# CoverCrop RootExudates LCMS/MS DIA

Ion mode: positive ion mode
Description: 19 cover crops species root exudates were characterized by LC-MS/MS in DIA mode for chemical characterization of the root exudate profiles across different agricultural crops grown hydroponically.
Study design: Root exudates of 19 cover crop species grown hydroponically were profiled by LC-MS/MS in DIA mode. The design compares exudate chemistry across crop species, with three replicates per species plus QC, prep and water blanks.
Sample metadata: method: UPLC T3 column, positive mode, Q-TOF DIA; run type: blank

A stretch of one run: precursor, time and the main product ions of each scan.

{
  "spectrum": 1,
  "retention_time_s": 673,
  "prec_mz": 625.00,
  "MZ": [279.094,201.046,443.335,98.962,100.076,368.426,487.361,399.308,301.076,124.088],
  "i": [1.00,0.95,0.71,0.61,0.58,0.52,0.50,0.44,0.39,0.37]
}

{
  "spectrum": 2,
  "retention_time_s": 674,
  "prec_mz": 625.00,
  "MZ": [279.094,201.047,98.962,443.334,100.077,368.426,399.310,487.361,124.087,301.076],
  "i": [1.00,0.91,0.75,0.75,0.69,0.59,0.54,0.52,0.39,0.34]
}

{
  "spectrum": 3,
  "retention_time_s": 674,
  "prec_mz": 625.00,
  "MZ": [201.047,279.094,98.962,443.335,100.076,487.362,368.426,399.311,512.504,124.087],
  "i": [1.00,0.96,0.73,0.68,0.59,0.52,0.49,0.44,0.42,0.36]
}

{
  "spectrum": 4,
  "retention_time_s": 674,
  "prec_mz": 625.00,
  "MZ": [279.094,512.505,201.046,98.962,443.334,100.076,368.426,487.361,124.088,399.308],
  "i": [1.00,0.93,0.80,0.67,0.64,0.59,0.49,0.48,0.38,0.37]
}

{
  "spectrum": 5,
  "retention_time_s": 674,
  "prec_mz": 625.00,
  "MZ": [512.504,279.094,201.047,443.334,98.962,100.076,368.425,513.508,487.361,256.264],
  "i": [1.00,0.56,0.52,0.44,0.42,0.39,0.30,0.30,0.29,0.28]
}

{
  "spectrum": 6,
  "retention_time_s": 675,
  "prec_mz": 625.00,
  "MZ": [512.504,279.095,98.962,201.047,443.335,513.508,100.077,256.265,368.426,283.264],
  "i": [1.00,0.48,0.40,0.40,0.35,0.34,0.34,0.29,0.24,0.24]
}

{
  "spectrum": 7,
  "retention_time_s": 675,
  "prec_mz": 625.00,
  "MZ": [512.504,279.094,201.047,443.335,98.962,513.508,100.077,256.264,283.264,487.362],
  "i": [1.00,0.43,0.41,0.35,0.34,0.29,0.28,0.25,0.24,0.23]
}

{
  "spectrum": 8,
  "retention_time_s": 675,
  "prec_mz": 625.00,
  "MZ": [512.504,201.047,279.095,98.962,443.335,100.076,513.508,256.264,368.426,487.362],
  "i": [1.00,0.55,0.53,0.39,0.39,0.34,0.30,0.28,0.26,0.25]
}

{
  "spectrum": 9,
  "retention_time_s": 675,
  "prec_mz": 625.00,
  "MZ": [512.505,279.094,201.047,98.962,100.076,443.334,487.362,368.426,399.310,513.509],
  "i": [1.00,0.75,0.74,0.51,0.46,0.46,0.34,0.31,0.30,0.29]
}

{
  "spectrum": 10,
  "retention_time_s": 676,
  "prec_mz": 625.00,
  "MZ": [201.047,512.504,279.094,443.335,98.962,100.077,270.280,487.361,368.426,399.308],
  "i": [1.00,0.96,0.91,0.75,0.73,0.69,0.55,0.48,0.48,0.40]
}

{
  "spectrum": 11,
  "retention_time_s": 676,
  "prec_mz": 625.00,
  "MZ": [279.094,201.047,270.281,98.962,512.506,443.334,100.076,487.363,368.426,399.309],
  "i": [1.00,0.96,0.82,0.78,0.74,0.73,0.65,0.52,0.50,0.44]
}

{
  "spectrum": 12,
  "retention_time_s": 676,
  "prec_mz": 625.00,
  "MZ": [201.047,279.095,270.280,98.962,443.334,100.076,512.505,368.426,487.361,399.309],
  "i": [1.00,0.97,0.97,0.83,0.80,0.65,0.52,0.46,0.46,0.43]
}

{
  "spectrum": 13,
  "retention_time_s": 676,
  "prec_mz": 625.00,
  "MZ": [279.094,270.280,201.047,98.962,443.335,100.076,487.362,368.425,124.088,399.310],
  "i": [1.00,0.90,0.89,0.77,0.68,0.63,0.51,0.43,0.41,0.40]
}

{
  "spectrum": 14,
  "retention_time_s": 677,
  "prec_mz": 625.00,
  "MZ": [279.094,201.047,270.280,98.962,443.335,100.076,376.318,368.426,487.361,124.088],
  "i": [1.00,0.91,0.91,0.78,0.77,0.65,0.55,0.52,0.51,0.48]
}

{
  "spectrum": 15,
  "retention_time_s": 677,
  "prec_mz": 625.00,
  "MZ": [279.094,376.319,201.047,98.962,443.335,270.279,100.076,368.426,487.361,301.077],
  "i": [1.00,0.94,0.90,0.65,0.64,0.62,0.56,0.44,0.42,0.40]
}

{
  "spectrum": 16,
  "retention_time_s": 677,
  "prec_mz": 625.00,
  "MZ": [376.319,279.094,201.047,98.962,443.336,100.076,270.280,487.361,368.426,377.323],
  "i": [1.00,0.62,0.60,0.44,0.44,0.43,0.29,0.26,0.26,0.25]
}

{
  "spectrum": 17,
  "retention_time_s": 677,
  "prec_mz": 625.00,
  "MZ": [376.319,201.047,279.094,443.334,98.962,100.076,377.323,487.361,283.265,399.310],
  "i": [1.00,0.35,0.34,0.28,0.27,0.25,0.21,0.19,0.17,0.17]
}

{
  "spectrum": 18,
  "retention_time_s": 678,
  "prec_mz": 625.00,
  "MZ": [376.319,279.094,201.047,377.323,98.962,443.336,100.076,283.263,487.362,368.425],
  "i": [1.00,0.32,0.29,0.22,0.22,0.22,0.22,0.19,0.14,0.13]
}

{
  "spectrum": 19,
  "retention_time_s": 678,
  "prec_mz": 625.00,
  "MZ": [376.319,279.094,201.047,283.264,377.322,98.962,100.076,443.334,528.500,487.362],
  "i": [1.00,0.28,0.27,0.27,0.23,0.21,0.19,0.17,0.15,0.13]
}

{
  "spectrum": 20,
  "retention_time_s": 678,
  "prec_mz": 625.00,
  "MZ": [376.319,283.264,279.094,201.047,98.962,377.323,100.076,528.499,443.335,487.362],
  "i": [1.00,0.37,0.29,0.28,0.23,0.22,0.19,0.19,0.17,0.15]
}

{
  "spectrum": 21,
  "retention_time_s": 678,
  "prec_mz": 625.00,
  "MZ": [376.319,283.264,279.094,201.047,528.500,98.962,100.076,443.336,377.323,487.361],
  "i": [1.00,0.55,0.42,0.38,0.32,0.29,0.26,0.26,0.23,0.18]
}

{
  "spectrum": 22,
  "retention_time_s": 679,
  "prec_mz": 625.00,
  "MZ": [376.320,283.264,279.094,201.047,528.499,98.961,443.335,100.076,487.361,377.322],
  "i": [1.00,0.74,0.50,0.46,0.41,0.36,0.33,0.32,0.22,0.22]
}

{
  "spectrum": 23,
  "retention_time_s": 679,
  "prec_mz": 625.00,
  "MZ": [283.264,376.320,279.095,201.047,528.501,443.336,98.962,100.076,487.362,399.309],
  "i": [1.00,0.94,0.79,0.69,0.56,0.51,0.50,0.48,0.35,0.33]
}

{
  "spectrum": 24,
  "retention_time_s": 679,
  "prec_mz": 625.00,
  "MZ": [283.264,279.094,201.047,98.962,376.319,100.076,443.335,528.500,124.088,487.361],
  "i": [1.00,0.92,0.87,0.70,0.67,0.61,0.56,0.51,0.42,0.39]
}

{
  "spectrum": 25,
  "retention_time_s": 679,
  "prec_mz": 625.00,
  "MZ": [201.047,279.095,283.264,443.335,100.076,98.962,427.305,487.361,396.458,528.501],
  "i": [1.00,0.95,0.90,0.71,0.64,0.64,0.47,0.46,0.45,0.45]
}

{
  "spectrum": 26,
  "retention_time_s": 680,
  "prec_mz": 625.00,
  "MZ": [279.095,201.047,283.265,98.962,443.336,100.076,487.363,427.304,376.319,396.457],
  "i": [1.00,0.92,0.70,0.65,0.62,0.60,0.48,0.44,0.42,0.41]
}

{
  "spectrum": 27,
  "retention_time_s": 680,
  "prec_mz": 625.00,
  "MZ": [279.095,201.047,443.336,98.962,100.076,376.320,283.263,124.088,487.362,399.309],
  "i": [1.00,0.98,0.75,0.71,0.69,0.62,0.56,0.48,0.47,0.45]
}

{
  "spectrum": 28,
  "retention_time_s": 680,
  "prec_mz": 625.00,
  "MZ": [279.094,376.319,201.047,98.962,443.335,100.076,369.299,471.331,283.265,487.363],
  "i": [1.00,0.94,0.75,0.68,0.64,0.61,0.54,0.53,0.46,0.45]
}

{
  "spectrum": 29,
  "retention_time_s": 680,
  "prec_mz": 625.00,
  "MZ": [376.319,279.094,201.047,369.299,98.962,443.336,471.331,100.076,487.360,413.325],
  "i": [1.00,0.82,0.72,0.69,0.47,0.46,0.46,0.46,0.30,0.30]
}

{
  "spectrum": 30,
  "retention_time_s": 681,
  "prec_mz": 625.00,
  "MZ": [376.319,369.297,279.094,201.047,100.076,413.325,443.336,98.962,471.331,377.323],
  "i": [1.00,0.63,0.46,0.43,0.33,0.33,0.32,0.30,0.28,0.23]
}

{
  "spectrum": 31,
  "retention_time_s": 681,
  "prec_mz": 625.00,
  "MZ": [376.319,369.298,413.324,279.094,201.047,98.962,100.076,443.334,377.323,471.330],
  "i": [1.00,0.67,0.44,0.43,0.41,0.28,0.25,0.24,0.23,0.21]
}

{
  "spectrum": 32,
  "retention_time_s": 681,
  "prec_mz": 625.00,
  "MZ": [376.320,369.298,413.324,279.094,201.047,457.352,98.962,443.335,377.323,100.076],
  "i": [1.00,0.77,0.61,0.41,0.36,0.36,0.29,0.25,0.23,0.22]
}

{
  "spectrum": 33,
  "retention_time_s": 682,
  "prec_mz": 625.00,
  "MZ": [376.320,413.324,369.298,457.350,279.094,201.047,100.076,98.962,501.378,515.356],
  "i": [1.00,0.95,0.92,0.59,0.48,0.44,0.29,0.29,0.29,0.28]
}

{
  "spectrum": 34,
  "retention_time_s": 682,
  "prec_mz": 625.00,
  "MZ": [413.324,369.298,457.350,376.320,501.378,279.094,201.047,98.961,515.357,414.329],
  "i": [1.00,0.81,0.73,0.68,0.38,0.37,0.33,0.26,0.23,0.23]
}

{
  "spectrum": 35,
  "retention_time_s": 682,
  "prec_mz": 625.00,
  "MZ": [413.325,457.351,369.299,501.378,376.320,201.048,279.094,545.404,414.328,98.962],
  "i": [1.00,0.77,0.64,0.42,0.37,0.31,0.30,0.26,0.22,0.21]
}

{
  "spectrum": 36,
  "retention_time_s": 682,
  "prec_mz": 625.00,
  "MZ": [413.324,457.351,369.299,501.377,545.404,279.094,589.429,201.047,414.329,458.355],
  "i": [1.00,0.94,0.60,0.53,0.33,0.32,0.27,0.24,0.23,0.21]
}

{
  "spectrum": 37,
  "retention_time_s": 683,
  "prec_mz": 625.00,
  "MZ": [457.351,413.324,501.377,369.298,545.403,279.094,201.047,589.429,458.354,414.327],
  "i": [1.00,0.97,0.59,0.51,0.37,0.30,0.27,0.25,0.24,0.23]
}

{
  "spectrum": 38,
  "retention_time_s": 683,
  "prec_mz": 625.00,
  "MZ": [457.350,413.324,501.377,369.298,545.403,589.430,458.354,279.094,201.047,414.328],
  "i": [1.00,0.88,0.63,0.42,0.37,0.25,0.25,0.23,0.22,0.19]
}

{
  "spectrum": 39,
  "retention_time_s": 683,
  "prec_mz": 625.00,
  "MZ": [457.351,413.324,501.377,369.298,545.403,279.095,201.047,589.430,458.355,98.962],
  "i": [1.00,0.78,0.60,0.39,0.34,0.24,0.23,0.23,0.23,0.16]
}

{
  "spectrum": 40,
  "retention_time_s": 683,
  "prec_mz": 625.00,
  "MZ": [457.351,413.325,501.377,545.404,369.299,589.429,279.095,458.354,201.047,98.962],
  "i": [1.00,0.83,0.64,0.38,0.38,0.27,0.26,0.24,0.23,0.18]
}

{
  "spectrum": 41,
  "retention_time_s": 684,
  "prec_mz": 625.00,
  "MZ": [457.351,413.325,501.377,545.403,369.298,279.094,589.429,458.354,201.047,98.962],
  "i": [1.00,0.75,0.63,0.38,0.36,0.24,0.24,0.23,0.23,0.17]
}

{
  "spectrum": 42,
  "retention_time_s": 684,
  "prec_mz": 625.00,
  "MZ": [457.351,413.324,501.376,369.298,545.403,279.094,589.428,201.047,458.353,469.314],
  "i": [1.00,0.70,0.61,0.39,0.35,0.28,0.24,0.24,0.22,0.19]
}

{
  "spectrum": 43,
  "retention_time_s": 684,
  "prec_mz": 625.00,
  "MZ": [457.351,413.325,501.377,369.298,545.403,279.094,201.047,469.314,589.429,458.355],
  "i": [1.00,0.76,0.64,0.46,0.40,0.33,0.27,0.26,0.24,0.23]
}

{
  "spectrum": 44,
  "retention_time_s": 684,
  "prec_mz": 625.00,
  "MZ": [457.350,413.324,501.377,369.298,545.403,469.314,279.094,201.047,589.430,458.354],
  "i": [1.00,0.83,0.64,0.50,0.37,0.36,0.34,0.32,0.27,0.23]
}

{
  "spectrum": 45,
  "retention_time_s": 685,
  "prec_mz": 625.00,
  "MZ": [457.350,413.324,501.376,369.298,279.094,545.403,469.314,201.047,458.355,589.430],
  "i": [1.00,0.82,0.62,0.60,0.37,0.35,0.33,0.31,0.24,0.24]
}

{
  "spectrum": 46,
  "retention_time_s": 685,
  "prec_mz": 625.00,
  "MZ": [457.351,413.324,369.298,501.377,469.314,545.402,279.095,201.047,458.355,589.429],
  "i": [1.00,0.92,0.65,0.60,0.36,0.35,0.33,0.33,0.25,0.23]
}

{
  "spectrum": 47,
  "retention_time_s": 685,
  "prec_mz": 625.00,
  "MZ": [457.351,413.325,501.377,369.299,545.404,279.094,201.048,589.430,98.962,469.316],
  "i": [1.00,0.98,0.62,0.59,0.34,0.34,0.33,0.25,0.24,0.23]
}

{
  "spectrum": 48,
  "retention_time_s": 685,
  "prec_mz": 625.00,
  "MZ": [457.350,413.324,501.377,369.298,545.403,589.429,279.094,201.047,458.354,439.267],
  "i": [1.00,0.92,0.60,0.53,0.35,0.27,0.26,0.25,0.25,0.21]
}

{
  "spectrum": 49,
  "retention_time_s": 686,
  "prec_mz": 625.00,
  "MZ": [457.351,413.324,501.377,369.298,545.404,279.094,439.268,589.428,458.354,201.047],
  "i": [1.00,0.89,0.60,0.49,0.35,0.28,0.27,0.27,0.25,0.24]
}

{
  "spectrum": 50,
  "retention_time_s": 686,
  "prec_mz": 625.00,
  "MZ": [457.350,413.324,501.377,369.298,545.403,439.267,279.094,589.429,201.047,458.354],
  "i": [1.00,0.89,0.62,0.41,0.35,0.31,0.27,0.27,0.24,0.24]
}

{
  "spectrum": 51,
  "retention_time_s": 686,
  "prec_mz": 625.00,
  "MZ": [457.351,413.324,501.377,369.298,439.267,545.403,589.430,279.095,458.354,201.047],
  "i": [1.00,0.85,0.62,0.41,0.38,0.36,0.26,0.25,0.24,0.23]
}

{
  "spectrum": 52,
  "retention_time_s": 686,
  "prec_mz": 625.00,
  "MZ": [457.351,413.324,501.377,439.267,545.403,369.298,589.429,279.094,458.353,201.047],
  "i": [1.00,0.80,0.61,0.43,0.37,0.31,0.23,0.22,0.22,0.21]
}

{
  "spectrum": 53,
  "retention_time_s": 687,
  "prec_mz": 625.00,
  "MZ": [457.350,413.324,501.377,439.267,545.403,369.299,589.429,458.354,279.094,201.047],
  "i": [1.00,0.78,0.63,0.50,0.37,0.31,0.24,0.24,0.22,0.20]
}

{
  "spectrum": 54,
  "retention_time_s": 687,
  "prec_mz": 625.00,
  "MZ": [457.350,413.324,501.376,439.266,545.403,279.095,369.298,589.429,201.047,458.353],
  "i": [1.00,0.77,0.60,0.56,0.37,0.26,0.25,0.24,0.23,0.23]
}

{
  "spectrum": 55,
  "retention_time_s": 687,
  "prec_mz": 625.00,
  "MZ": [457.351,413.324,439.268,501.377,545.403,589.428,458.354,279.095,369.298,201.047],
  "i": [1.00,0.74,0.64,0.64,0.38,0.24,0.23,0.23,0.23,0.21]
}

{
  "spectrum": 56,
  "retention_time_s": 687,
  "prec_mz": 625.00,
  "MZ": [457.350,413.324,501.377,439.267,545.402,279.094,201.047,458.353,589.429,425.288],
  "i": [1.00,0.70,0.67,0.62,0.36,0.27,0.25,0.23,0.23,0.22]
}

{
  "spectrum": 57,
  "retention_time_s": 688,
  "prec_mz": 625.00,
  "MZ": [457.351,501.376,413.324,439.267,425.288,545.403,279.094,201.047,458.353,369.298],
  "i": [1.00,0.66,0.65,0.55,0.44,0.36,0.28,0.25,0.23,0.23]
}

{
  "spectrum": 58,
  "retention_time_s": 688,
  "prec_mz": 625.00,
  "MZ": [457.351,425.288,413.324,501.377,439.267,545.403,279.093,201.047,458.354,369.298],
  "i": [1.00,0.89,0.66,0.65,0.45,0.40,0.33,0.30,0.24,0.23]
}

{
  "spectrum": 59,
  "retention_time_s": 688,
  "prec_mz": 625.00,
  "MZ": [425.288,457.351,413.324,501.376,201.047,279.094,545.402,426.291,439.267,100.076],
  "i": [1.00,0.69,0.46,0.45,0.28,0.27,0.26,0.24,0.22,0.17]
}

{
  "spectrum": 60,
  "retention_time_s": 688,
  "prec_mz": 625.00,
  "MZ": [425.288,457.351,413.324,501.377,426.291,201.047,279.094,545.402,98.962,405.310],
  "i": [1.00,0.45,0.30,0.29,0.23,0.18,0.17,0.15,0.13,0.12]
}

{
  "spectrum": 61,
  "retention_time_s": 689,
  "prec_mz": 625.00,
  "MZ": [425.288,457.350,413.324,426.291,501.376,279.093,201.047,405.308,545.402,100.076],
  "i": [1.00,0.32,0.23,0.23,0.19,0.15,0.14,0.11,0.11,0.10]
}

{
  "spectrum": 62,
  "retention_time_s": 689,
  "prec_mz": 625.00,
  "MZ": [425.288,457.350,426.292,413.324,501.377,201.047,279.094,100.076,98.962,405.310],
  "i": [1.00,0.28,0.22,0.20,0.17,0.17,0.16,0.11,0.10,0.09]
}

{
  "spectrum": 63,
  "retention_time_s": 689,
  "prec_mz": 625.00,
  "MZ": [425.288,457.350,426.292,413.324,279.094,501.377,201.047,100.076,545.403,98.962],
  "i": [1.00,0.28,0.21,0.20,0.17,0.16,0.14,0.11,0.10,0.09]
}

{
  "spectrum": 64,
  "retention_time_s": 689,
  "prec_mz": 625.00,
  "MZ": [425.288,457.351,413.324,426.291,279.094,201.047,501.378,98.962,100.076,369.298],
  "i": [1.00,0.32,0.24,0.21,0.20,0.18,0.18,0.13,0.13,0.13]
}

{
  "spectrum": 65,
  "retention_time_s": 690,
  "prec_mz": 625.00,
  "MZ": [425.287,457.350,413.324,279.094,501.376,201.047,369.297,426.291,100.076,443.334],
  "i": [1.00,0.39,0.29,0.26,0.25,0.23,0.22,0.21,0.17,0.15]
}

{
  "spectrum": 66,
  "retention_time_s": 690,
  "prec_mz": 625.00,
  "MZ": [457.350,279.094,425.288,201.046,369.298,413.324,501.375,100.076,98.962,301.076],
  "i": [1.00,0.99,0.95,0.92,0.80,0.78,0.56,0.38,0.37,0.35]
}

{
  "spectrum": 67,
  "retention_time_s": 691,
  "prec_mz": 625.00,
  "MZ": [369.297,457.349,413.324,279.094,425.287,501.376,201.046,100.076,98.962,443.335],
  "i": [1.00,0.92,0.81,0.62,0.59,0.54,0.52,0.39,0.39,0.36]
}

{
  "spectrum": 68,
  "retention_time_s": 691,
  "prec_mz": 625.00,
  "MZ": [369.298,413.324,457.349,279.095,201.047,501.376,425.288,589.429,545.403,100.076],
  "i": [1.00,0.92,0.89,0.65,0.62,0.52,0.41,0.36,0.35,0.34]
}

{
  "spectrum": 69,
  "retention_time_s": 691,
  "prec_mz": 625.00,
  "MZ": [369.298,413.324,457.350,501.377,279.094,201.047,589.431,545.404,100.076,98.962],
  "i": [1.00,0.93,0.90,0.57,0.54,0.49,0.45,0.40,0.29,0.29]
}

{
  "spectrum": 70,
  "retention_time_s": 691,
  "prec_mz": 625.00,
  "MZ": [413.324,457.349,369.298,501.376,589.429,545.403,279.094,201.047,98.962,100.076],
  "i": [1.00,0.84,0.78,0.54,0.49,0.46,0.45,0.38,0.26,0.24]
}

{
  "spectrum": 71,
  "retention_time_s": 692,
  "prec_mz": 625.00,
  "MZ": [413.324,457.349,501.376,369.298,589.429,545.403,279.094,201.047,414.328,100.076],
  "i": [1.00,0.94,0.64,0.63,0.58,0.54,0.35,0.33,0.22,0.21]
}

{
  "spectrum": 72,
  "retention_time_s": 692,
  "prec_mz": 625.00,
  "MZ": [457.350,413.324,501.377,545.403,589.428,369.298,279.094,201.047,414.328,458.353],
  "i": [1.00,0.99,0.72,0.58,0.52,0.45,0.32,0.27,0.22,0.21]
}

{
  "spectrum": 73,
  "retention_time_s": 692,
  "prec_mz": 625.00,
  "MZ": [457.350,413.324,501.376,545.402,589.428,369.298,201.047,279.094,458.354,502.380],
  "i": [1.00,0.89,0.73,0.58,0.54,0.29,0.29,0.28,0.21,0.20]
}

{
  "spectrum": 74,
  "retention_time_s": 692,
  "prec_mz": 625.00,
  "MZ": [457.350,413.324,501.376,545.403,589.429,279.094,201.047,458.354,369.298,502.380],
  "i": [1.00,0.78,0.76,0.59,0.47,0.26,0.24,0.23,0.22,0.17]
}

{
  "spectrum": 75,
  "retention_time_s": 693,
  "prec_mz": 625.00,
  "MZ": [457.350,501.377,413.324,545.403,589.429,201.047,279.094,458.354,502.380,369.298],
  "i": [1.00,0.82,0.70,0.60,0.44,0.27,0.27,0.24,0.20,0.18]
}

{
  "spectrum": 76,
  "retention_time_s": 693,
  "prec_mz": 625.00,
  "MZ": [457.351,501.377,413.325,545.403,589.430,279.094,201.047,458.354,502.381,100.077],
  "i": [1.00,0.80,0.62,0.55,0.35,0.28,0.26,0.23,0.19,0.17]
}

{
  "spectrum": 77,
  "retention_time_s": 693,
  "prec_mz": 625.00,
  "MZ": [457.350,501.377,413.324,545.403,279.094,589.430,201.047,458.354,502.381,100.076],
  "i": [1.00,0.84,0.60,0.56,0.37,0.35,0.33,0.23,0.22,0.22]
}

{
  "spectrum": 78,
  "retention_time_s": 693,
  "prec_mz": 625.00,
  "MZ": [457.350,501.376,413.324,545.402,279.093,201.047,100.076,589.430,458.352,98.962],
  "i": [1.00,0.88,0.56,0.53,0.47,0.44,0.29,0.28,0.25,0.24]
}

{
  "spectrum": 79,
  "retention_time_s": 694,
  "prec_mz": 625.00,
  "MZ": [457.350,501.376,413.324,279.094,201.047,545.402,100.077,98.962,443.334,369.297],
  "i": [1.00,0.78,0.64,0.59,0.57,0.46,0.36,0.33,0.29,0.25]
}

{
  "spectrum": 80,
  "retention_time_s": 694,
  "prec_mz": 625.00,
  "MZ": [457.351,279.094,501.377,201.047,413.324,98.962,100.076,443.334,545.403,124.087],
  "i": [1.00,0.78,0.77,0.72,0.68,0.45,0.43,0.40,0.40,0.30]
}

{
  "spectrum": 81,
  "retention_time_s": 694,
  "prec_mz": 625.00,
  "MZ": [457.350,279.094,201.047,413.324,501.376,100.076,98.962,443.335,545.402,124.087],
  "i": [1.00,0.87,0.86,0.68,0.66,0.52,0.50,0.48,0.37,0.34]
}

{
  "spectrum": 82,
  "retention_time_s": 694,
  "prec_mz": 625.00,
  "MZ": [201.047,279.094,457.351,413.325,501.377,100.076,98.962,443.334,124.087,301.077],
  "i": [1.00,0.97,0.92,0.75,0.63,0.62,0.52,0.46,0.35,0.35]
}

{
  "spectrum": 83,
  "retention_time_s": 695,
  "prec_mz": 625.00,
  "MZ": [279.094,457.350,201.047,413.324,98.962,100.076,501.377,443.334,124.087,369.299],
  "i": [1.00,0.93,0.92,0.79,0.65,0.61,0.58,0.52,0.44,0.37]
}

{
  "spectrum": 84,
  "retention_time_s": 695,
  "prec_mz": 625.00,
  "MZ": [279.094,201.047,457.351,413.324,98.962,100.076,443.335,501.377,124.087,369.299],
  "i": [1.00,0.95,0.84,0.64,0.59,0.59,0.53,0.49,0.42,0.36]
}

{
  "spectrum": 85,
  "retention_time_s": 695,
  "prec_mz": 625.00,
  "MZ": [279.094,201.047,457.349,413.324,100.076,98.962,501.376,443.334,124.087,301.075],
  "i": [1.00,0.86,0.80,0.63,0.59,0.52,0.50,0.49,0.40,0.37]
}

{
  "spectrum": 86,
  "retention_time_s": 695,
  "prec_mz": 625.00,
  "MZ": [279.094,201.047,457.350,100.076,413.324,443.334,98.962,124.087,501.376,301.077],
  "i": [1.00,0.92,0.76,0.64,0.64,0.50,0.48,0.42,0.41,0.37]
}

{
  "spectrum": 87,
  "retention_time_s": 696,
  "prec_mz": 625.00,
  "MZ": [279.094,201.046,457.349,100.076,413.323,98.962,443.334,501.375,124.087,301.076],
  "i": [1.00,0.84,0.73,0.61,0.59,0.50,0.47,0.43,0.42,0.40]
}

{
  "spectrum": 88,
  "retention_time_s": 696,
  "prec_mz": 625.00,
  "MZ": [279.094,201.047,457.351,413.324,100.076,98.962,443.334,124.087,501.377,301.075],
  "i": [1.00,0.93,0.75,0.61,0.58,0.50,0.45,0.37,0.37,0.36]
}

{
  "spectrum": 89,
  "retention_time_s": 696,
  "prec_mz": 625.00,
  "MZ": [279.094,201.047,457.350,100.076,413.325,98.962,443.335,301.076,124.087,501.376],
  "i": [1.00,1.00,0.77,0.69,0.67,0.62,0.59,0.51,0.46,0.44]
}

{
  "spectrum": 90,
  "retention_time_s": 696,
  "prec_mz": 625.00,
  "MZ": [201.047,279.094,457.350,100.076,98.962,413.323,301.076,443.335,501.377,313.169],
  "i": [1.00,0.96,0.66,0.56,0.55,0.53,0.52,0.52,0.39,0.36]
}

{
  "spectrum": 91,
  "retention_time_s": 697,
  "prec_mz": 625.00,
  "MZ": [279.095,201.047,457.350,100.076,413.324,98.962,443.334,301.076,313.169,124.088],
  "i": [1.00,0.96,0.73,0.66,0.61,0.57,0.55,0.45,0.44,0.42]
}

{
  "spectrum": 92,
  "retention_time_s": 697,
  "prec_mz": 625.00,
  "MZ": [279.094,201.047,301.077,100.076,457.350,98.962,413.324,443.334,313.168,284.295],
  "i": [1.00,0.88,0.57,0.57,0.56,0.55,0.52,0.51,0.50,0.43]
}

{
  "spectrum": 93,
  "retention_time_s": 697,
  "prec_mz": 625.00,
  "MZ": [279.093,201.047,100.076,457.349,413.324,443.335,313.168,98.962,301.076,284.295],
  "i": [1.00,0.84,0.62,0.61,0.56,0.52,0.51,0.51,0.50,0.45]
}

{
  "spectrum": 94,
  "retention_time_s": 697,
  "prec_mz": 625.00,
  "MZ": [279.094,201.047,457.349,100.076,301.076,443.334,413.325,573.130,98.962,284.295],
  "i": [1.00,0.85,0.62,0.57,0.53,0.51,0.51,0.50,0.50,0.45]
}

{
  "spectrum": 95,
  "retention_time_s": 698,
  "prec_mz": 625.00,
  "MZ": [279.094,201.047,573.130,100.076,457.350,540.536,98.962,413.325,301.076,443.334],
  "i": [1.00,0.88,0.76,0.63,0.62,0.60,0.57,0.56,0.55,0.53]
}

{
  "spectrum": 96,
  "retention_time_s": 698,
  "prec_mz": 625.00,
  "MZ": [279.094,573.130,201.046,540.537,457.349,98.962,100.076,443.335,301.076,413.325],
  "i": [1.00,0.99,0.90,0.78,0.56,0.54,0.54,0.50,0.50,0.45]
}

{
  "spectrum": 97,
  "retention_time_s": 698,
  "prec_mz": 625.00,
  "MZ": [573.128,279.094,201.047,540.536,100.076,457.351,98.962,574.131,443.334,413.324],
  "i": [1.00,0.86,0.84,0.80,0.53,0.49,0.46,0.43,0.41,0.40]
}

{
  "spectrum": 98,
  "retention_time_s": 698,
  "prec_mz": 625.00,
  "MZ": [573.129,279.094,201.047,540.536,100.076,574.130,457.350,98.962,443.334,413.324],
  "i": [1.00,0.77,0.70,0.70,0.46,0.41,0.40,0.36,0.35,0.32]
}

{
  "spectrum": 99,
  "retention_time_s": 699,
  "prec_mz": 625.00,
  "MZ": [573.129,279.094,201.047,540.536,100.076,574.130,457.350,443.335,413.323,98.962],
  "i": [1.00,0.64,0.64,0.55,0.43,0.43,0.40,0.33,0.32,0.31]
}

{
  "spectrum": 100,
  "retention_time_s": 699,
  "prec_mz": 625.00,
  "MZ": [573.129,201.047,279.094,100.076,540.535,574.130,457.350,443.335,98.962,413.325],
  "i": [1.00,0.83,0.81,0.53,0.48,0.46,0.45,0.40,0.38,0.38]
}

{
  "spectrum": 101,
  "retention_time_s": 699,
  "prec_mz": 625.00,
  "MZ": [573.129,279.094,201.047,100.076,457.350,443.335,98.962,540.536,413.324,124.087],
  "i": [1.00,0.93,0.92,0.67,0.55,0.53,0.53,0.48,0.43,0.42]
}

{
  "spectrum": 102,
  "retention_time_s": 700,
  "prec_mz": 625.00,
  "MZ": [279.094,201.047,573.129,100.076,457.351,98.962,443.335,413.324,124.087,301.077],
  "i": [1.00,0.92,0.59,0.55,0.47,0.44,0.39,0.38,0.38,0.36]
}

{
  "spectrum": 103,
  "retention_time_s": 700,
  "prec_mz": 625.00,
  "MZ": [201.047,279.094,100.076,443.333,457.350,98.962,413.324,487.359,124.087,301.076],
  "i": [1.00,0.97,0.63,0.54,0.54,0.49,0.41,0.41,0.36,0.34]
}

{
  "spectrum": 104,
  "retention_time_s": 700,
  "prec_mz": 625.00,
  "MZ": [279.094,201.047,100.076,457.349,443.334,413.324,98.962,301.077,124.087,501.377],
  "i": [1.00,0.96,0.61,0.51,0.45,0.43,0.40,0.38,0.36,0.33]
}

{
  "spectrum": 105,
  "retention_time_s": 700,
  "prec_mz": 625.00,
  "MZ": [279.094,201.047,100.076,98.962,457.350,443.335,413.325,124.087,301.077,487.361],
  "i": [1.00,0.98,0.60,0.48,0.46,0.46,0.44,0.38,0.36,0.34]
}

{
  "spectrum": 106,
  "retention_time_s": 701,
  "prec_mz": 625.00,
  "MZ": [279.094,201.047,100.076,457.352,443.334,413.325,124.087,98.962,487.359,301.077],
  "i": [1.00,0.92,0.61,0.51,0.48,0.47,0.46,0.42,0.35,0.31]
}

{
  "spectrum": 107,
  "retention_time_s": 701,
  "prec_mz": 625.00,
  "MZ": [201.047,279.093,100.076,98.962,457.350,443.333,124.087,413.324,501.379,301.077],
  "i": [1.00,0.99,0.71,0.59,0.53,0.48,0.43,0.41,0.37,0.32]
}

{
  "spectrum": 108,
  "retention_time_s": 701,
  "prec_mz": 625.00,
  "MZ": [279.094,201.047,100.076,457.350,98.962,443.334,124.087,413.322,301.076,501.378],
  "i": [1.00,1.00,0.63,0.51,0.47,0.47,0.40,0.34,0.34,0.33]
}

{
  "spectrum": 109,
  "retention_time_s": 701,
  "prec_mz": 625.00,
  "MZ": [201.047,279.094,100.076,457.350,443.334,98.961,413.324,124.087,301.074,501.377],
  "i": [1.00,1.00,0.65,0.53,0.49,0.48,0.45,0.38,0.31,0.30]
}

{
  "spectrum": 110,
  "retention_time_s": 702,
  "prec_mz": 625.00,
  "MZ": [279.094,201.046,100.076,98.962,443.335,457.349,413.324,124.087,487.362,301.076],
  "i": [1.00,0.93,0.61,0.51,0.50,0.48,0.44,0.43,0.32,0.31]
}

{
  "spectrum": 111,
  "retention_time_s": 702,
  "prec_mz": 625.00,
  "MZ": [279.095,201.047,100.076,443.335,457.351,98.962,124.087,413.325,301.076,501.378],
  "i": [1.00,0.91,0.60,0.52,0.51,0.45,0.42,0.41,0.35,0.30]
}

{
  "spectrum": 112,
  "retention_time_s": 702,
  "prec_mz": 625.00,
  "MZ": [279.094,201.047,100.076,98.962,443.333,457.349,124.087,413.324,301.077,501.377],
  "i": [1.00,0.93,0.56,0.46,0.43,0.42,0.37,0.34,0.33,0.29]
}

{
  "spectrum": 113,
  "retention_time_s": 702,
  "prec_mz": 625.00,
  "MZ": [279.094,201.047,100.076,443.334,457.350,124.087,98.962,301.076,311.295,501.378],
  "i": [1.00,0.86,0.57,0.46,0.44,0.39,0.37,0.32,0.31,0.30]
}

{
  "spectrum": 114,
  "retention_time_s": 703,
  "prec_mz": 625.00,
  "MZ": [279.094,201.047,100.076,443.335,457.350,124.087,98.962,413.326,311.297,301.077],
  "i": [1.00,0.96,0.57,0.44,0.41,0.39,0.39,0.35,0.33,0.33]
}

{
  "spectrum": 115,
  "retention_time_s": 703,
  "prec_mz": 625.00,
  "MZ": [279.094,201.046,100.076,443.335,457.349,98.962,124.087,311.294,301.076,413.324],
  "i": [1.00,0.84,0.52,0.42,0.42,0.41,0.36,0.34,0.33,0.30]
}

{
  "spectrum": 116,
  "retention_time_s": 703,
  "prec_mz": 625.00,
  "MZ": [279.094,201.047,100.076,98.962,124.088,443.335,457.350,301.076,413.323,487.361],
  "i": [1.00,0.97,0.56,0.46,0.44,0.43,0.40,0.35,0.31,0.29]
}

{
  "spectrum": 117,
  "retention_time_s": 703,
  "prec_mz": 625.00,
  "MZ": [279.094,201.047,100.076,443.335,457.351,98.961,124.087,487.362,413.324,301.076],
  "i": [1.00,0.99,0.62,0.49,0.47,0.43,0.42,0.37,0.36,0.29]
}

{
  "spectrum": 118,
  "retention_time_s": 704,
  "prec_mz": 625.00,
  "MZ": [279.094,201.047,100.076,98.962,457.350,443.336,124.087,413.324,487.363,301.077],
  "i": [1.00,0.90,0.58,0.43,0.40,0.39,0.38,0.34,0.30,0.30]
}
